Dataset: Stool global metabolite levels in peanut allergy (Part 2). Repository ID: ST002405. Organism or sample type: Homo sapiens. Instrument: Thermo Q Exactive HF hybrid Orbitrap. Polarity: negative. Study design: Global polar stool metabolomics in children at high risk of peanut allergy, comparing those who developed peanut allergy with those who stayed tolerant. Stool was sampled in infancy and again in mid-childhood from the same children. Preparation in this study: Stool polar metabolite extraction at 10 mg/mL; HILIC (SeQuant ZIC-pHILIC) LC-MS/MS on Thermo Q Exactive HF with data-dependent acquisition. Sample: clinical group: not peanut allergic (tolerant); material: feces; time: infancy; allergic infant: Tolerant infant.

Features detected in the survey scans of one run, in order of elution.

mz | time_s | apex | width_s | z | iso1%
199.036 | 476 | 9.9e4 | 11 | - | -
189.040 | 476 | 6.3e4 | 20 | - | -
269.041 | 476 | 6.3e4 | 10 | - | -
425.187 | 476 | 6.0e4 | 26 | - | -
128.071 | 476 | 5.3e4 | 32 | - | -
73.040 | 476 | 5.0e4 | 11 | - | -
254.067 | 476 | 4.3e4 | 8 | - | -
219.051 | 476 | 3.9e4 | 55 | - | -
297.083 | 478 | 1.8e5 | 17 | - | -
360.078 | 478 | 1.6e5 | 11 | - | -
207.051 | 478 | 1.5e5 | 21 | - | -
159.066 | 478 | 1.4e5 | 20 | - | -
189.088 | 478 | 1.3e5 | 11 | - | -
279.072 | 478 | 9.3e4 | 16 | - | -
103.039 | 478 | 7.5e4 | 17 | - | -
125.035 | 478 | 4.9e4 | 29 | - | -
274.093 | 478 | 4.5e4 | 21 | - | -
74.992 | 478 | 4.3e4 | 13 | - | -
167.118 | 478 | 3.8e4 | 11 | - | -
242.103 | 478 | 3.8e4 | 16 | - | -
305.070 | 479 | 2.1e5 | 14 | - | -
230.080 | 479 | 5.7e4 | 22 | - | -
244.049 | 479 | 4.6e4 | 13 | - | -
154.051 | 479 | 4.2e4 | 12 | - | -
165.030 | 479 | 4.1e4 | 11 | - | -
261.088 | 479 | 3.9e4 | 14 | - | -
187.072 | 481 | 1.2e5 | 16 | - | -
157.061 | 481 | 1.2e5 | 19 | - | -
114.055 | 481 | 8.9e4 | 25 | - | -
95.979 | 481 | 5.9e4 | 30 | - | -
197.012 | 481 | 5.8e4 | 18 | - | -
226.056 | 481 | 5.0e4 | 13 | - | -
163.098 | 481 | 4.6e4 | 14 | - | -
152.031 | 483 | 2.4e5 | 12 | - | -
335.125 | 483 | 2.1e5 | 20 | 1 | 19
185.056 | 483 | 1.9e5 | 19 | - | -
191.019 | 483 | 9.6e4 | 17 | - | -
285.109 | 483 | 5.2e4 | 28 | - | -
99.044 | 484 | 2.3e5 | 12 | - | -
147.029 | 484 | 2.2e5 | 14 | - | -
